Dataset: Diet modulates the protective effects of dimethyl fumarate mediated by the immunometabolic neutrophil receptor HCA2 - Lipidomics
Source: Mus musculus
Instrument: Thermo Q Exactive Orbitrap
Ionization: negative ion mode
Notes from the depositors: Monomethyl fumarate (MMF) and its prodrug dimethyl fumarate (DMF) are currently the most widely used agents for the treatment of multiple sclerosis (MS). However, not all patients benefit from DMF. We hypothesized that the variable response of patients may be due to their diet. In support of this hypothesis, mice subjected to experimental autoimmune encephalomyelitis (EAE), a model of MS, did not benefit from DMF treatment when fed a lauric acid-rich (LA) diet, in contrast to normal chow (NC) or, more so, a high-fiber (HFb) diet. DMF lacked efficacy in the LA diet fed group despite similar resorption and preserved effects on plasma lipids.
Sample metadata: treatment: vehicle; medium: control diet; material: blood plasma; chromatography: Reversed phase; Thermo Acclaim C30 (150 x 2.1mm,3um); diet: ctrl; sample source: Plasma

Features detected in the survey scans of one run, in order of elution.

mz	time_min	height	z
2660.5849	7.94	9.0e4	-
1940.0378	7.94	8.4e4	-
1801.0658	8.01	5.2e5	1
1812.0810	8.01	4.3e5	1
1719.0678	8.01	4.2e5	1
1768.0891	8.01	3.1e5	1
1650.0917	8.01	3.0e5	1
752.5220	8.01	2.6e5	1
1869.0539	8.01	2.5e5	1
1791.0590	8.01	2.0e5	-
1594.1042	8.01	1.9e5	-
908.5640	8.01	1.7e5	-
1155.4833	8.01	1.6e5	1
2651.5852	8.01	1.6e5	-
1937.0418	8.01	1.2e5	1
1725.0453	8.01	1.2e5	-
1044.5385	8.01	1.1e5	-
2464.6031	8.01	1.1e5	-
2574.5970	8.01	1.1e5	-
2633.5793	8.01	1.0e5	-
2636.5745	8.01	9.1e4	-
938.5750	8.01	9.1e4	-
1793.0387	8.01	8.9e4	-
1683.0625	8.06	4.6e5	1
1087.4967	8.06	3.8e5	1
782.4989	8.06	3.1e5	1
1751.0514	8.06	3.1e5	1
1819.0398	8.06	2.6e5	1
880.5334	8.06	1.7e5	-
1589.0657	8.06	1.7e5	1
1787.0716	8.06	1.5e5	-
1887.0255	8.06	1.4e5	1
1949.0614	8.06	1.1e5	-
325.1841	8.06	9.7e4	-
1037.4814	8.11	6.1e5	1
762.5738	8.11	5.6e5	-
1098.5099	8.11	4.7e5	1
1166.4988	8.11	3.7e5	1
1105.4691	8.11	3.1e5	1
1173.4555	8.11	1.3e5	-
830.4974	8.11	1.3e5	-
1235.4865	8.11	1.0e5	-
1854.0604	8.11	1.0e5	1
1223.4706	8.11	8.8e4	-
736.4933	8.16	4.0e5	-
778.5406	8.16	1.5e5	-
926.5917	8.16	1.4e5	-
1602.0746	8.16	1.1e5	1
1012.5522	8.16	1.1e5	1
1670.0570	8.16	1.0e5	1
1302.4721	8.16	9.8e4	-
1806.0359	8.16	7.0e4	-
1946.0181	8.16	5.3e4	-
995.5110	8.21	5.7e5	1
956.4887	8.21	4.6e5	-
1063.4982	8.21	4.1e5	1
909.5513	8.21	3.5e5	-
1131.4852	8.21	2.6e5	-
808.5148	8.21	2.2e5	-
906.5488	8.21	1.8e5	1
1542.8297	8.21	1.3e5	-
805.5247	8.21	1.2e5	-
856.5332	8.26	7.1e5	-
860.5805	8.26	6.3e5	1
924.5206	8.26	4.7e5	-
784.5505	8.26	2.1e5	1
1073.4978	8.26	1.6e5	-
903.5957	8.26	1.5e5	-
938.5292	8.26	1.4e5	-
1556.0884	8.26	8.1e4	-
1544.0926	8.29	1.5e5	-
1632.1182	8.34	6.8e5	1
1594.1047	8.34	6.4e5	1
1054.5224	8.34	6.4e5	1
1675.1038	8.34	3.5e5	-
1700.1179	8.34	2.8e5	-
1571.1095	8.34	1.0e5	-
770.5118	8.39	7.0e5	1
791.4850	8.39	6.5e5	1
1620.1187	8.39	5.1e5	-
850.6943	8.39	3.8e5	-
1673.1107	8.39	2.5e5	-
273.6362	8.39	2.1e5	-
2507.6685	8.39	1.9e5	-
688.4922	8.44	5.4e5	-
2324.6709	8.44	4.3e5	-
2494.6533	8.44	3.9e5	-
602.4824	8.44	3.8e5	-
1636.1284	8.44	3.8e5	-
932.5643	8.44	3.6e5	-
1518.1229	8.44	3.3e5	1
1670.1365	8.44	3.3e5	1
1757.0836	8.44	2.8e5	1
2439.6626	8.44	2.0e5	-
1531.1285	8.44	1.9e5	-
2487.6821	8.47	6.6e5	1
760.5584	8.47	6.1e5	-
2385.6956	8.47	5.5e5	-
2496.6507	8.47	4.7e5	1
1665.0919	8.47	3.0e5	-
737.5383	8.47	2.3e5	-
781.5215	8.47	1.4e5	-
834.5657	8.47	9.6e4	-
690.5088	8.53	5.2e5	-
2453.6808	8.53	5.1e5	1
867.5485	8.53	4.7e5	-
2555.6743	8.53	4.0e5	1
820.5734	8.53	3.2e5	-
2491.6905	8.53	3.2e5	-
2479.6641	8.53	1.8e5	-
890.5918	8.59	7.2e5	1
1819.1070	8.59	5.9e5	-
1716.1160	8.59	2.9e5	-
866.5465	8.59	2.8e5	-
2514.7017	8.59	2.7e5	-
920.6051	8.59	2.4e5	-
893.5660	8.59	1.7e5	-
2581.6865	8.59	1.6e5	-
659.5127	8.70	4.4e5	-
713.5602	8.76	7.0e5	-
1701.1072	8.76	3.7e5	-
1622.1397	8.82	4.8e5	1
908.5639	8.82	4.7e5	-
265.8590	8.82	1.6e5	-
843.5470	8.86	6.7e5	-
810.5668	8.86	4.4e5	-
746.5128	8.86	3.7e5	-
1570.0830	8.93	6.4e5	-
847.5343	8.93	5.6e5	-
2435.6697	8.99	6.9e5	1
849.6120	8.99	6.0e5	-
1642.1265	9.05	2.3e5	-
263.3052	9.05	1.3e5	-
257.5253	9.09	6.2e5	-
257.7483	9.09	5.8e5	-
279.2326	9.09	5.2e5	-
1508.1478	9.09	3.8e5	-
671.4668	9.09	3.8e5	-
390.0322	9.09	2.8e5	-
390.2829	9.09	2.7e5	-
819.5491	9.14	6.3e5	1
1550.0965	9.14	5.7e5	1
293.1755	9.14	5.5e5	-
2454.6503	9.14	4.6e5	1
1604.1412	9.14	4.3e5	1
689.5604	9.14	3.9e5	-
948.4935	9.14	3.7e5	-
2332.6805	9.14	3.4e5	-
848.5406	9.14	3.0e5	-
950.4945	9.14	2.8e5	-
260.4146	9.14	1.8e5	-
674.5141	9.18	5.0e5	-
1577.1088	9.18	3.4e5	1
810.5269	9.18	3.0e5	-
1667.1103	9.18	2.9e5	1
260.5267	9.18	2.1e5	-
2395.7121	9.24	7.0e5	1
823.5341	9.24	3.4e5	-
1601.1517	9.24	3.2e5	-
769.5024	9.24	2.3e5	-
872.6026	9.30	6.4e5	1
818.5446	9.30	5.8e5	-
554.5154	9.30	5.4e5	-
600.5213	9.30	4.3e5	-
438.0977	9.30	4.2e5	-
2479.6610	9.30	3.7e5	1
2463.7065	9.30	3.4e5	1
845.5666	9.30	2.3e5	-
2462.6850	9.30	1.3e5	-
1748.1254	9.36	5.7e5	1
1696.0938	9.36	4.0e5	1
1791.1012	9.36	3.7e5	-
860.5817	9.36	3.1e5	-
2505.6754	9.36	3.1e5	1
1648.1609	9.36	2.6e5	-
832.5497	9.36	1.4e5	-
834.5281	9.41	6.7e5	-
1006.5246	9.41	5.3e5	-
1476.8584	9.41	2.2e5	1
362.1666	9.41	9.8e4	-
1691.1348	9.47	5.3e5	-
1717.1531	9.47	4.9e5	1
1001.5657	9.47	4.5e5	-
947.5842	9.47	1.5e5	-
841.6307	9.52	6.2e5	-
920.5647	9.52	5.4e5	-
2458.7328	9.52	5.3e5	1
787.5762	9.52	5.0e5	-
1712.1019	9.52	3.0e5	-
1676.1873	9.52	2.3e5	-
1677.1288	9.58	6.5e5	1
797.6826	9.58	6.3e5	-
776.5633	9.58	5.8e5	1
2489.7083	9.58	4.7e5	1
2604.6663	9.58	3.8e5	1
2446.7217	9.58	3.7e5	1
2513.6936	9.58	3.3e5	-
1709.1547	9.58	3.3e5	-
2531.6785	9.58	3.3e5	1
2430.7092	9.58	2.1e5	-
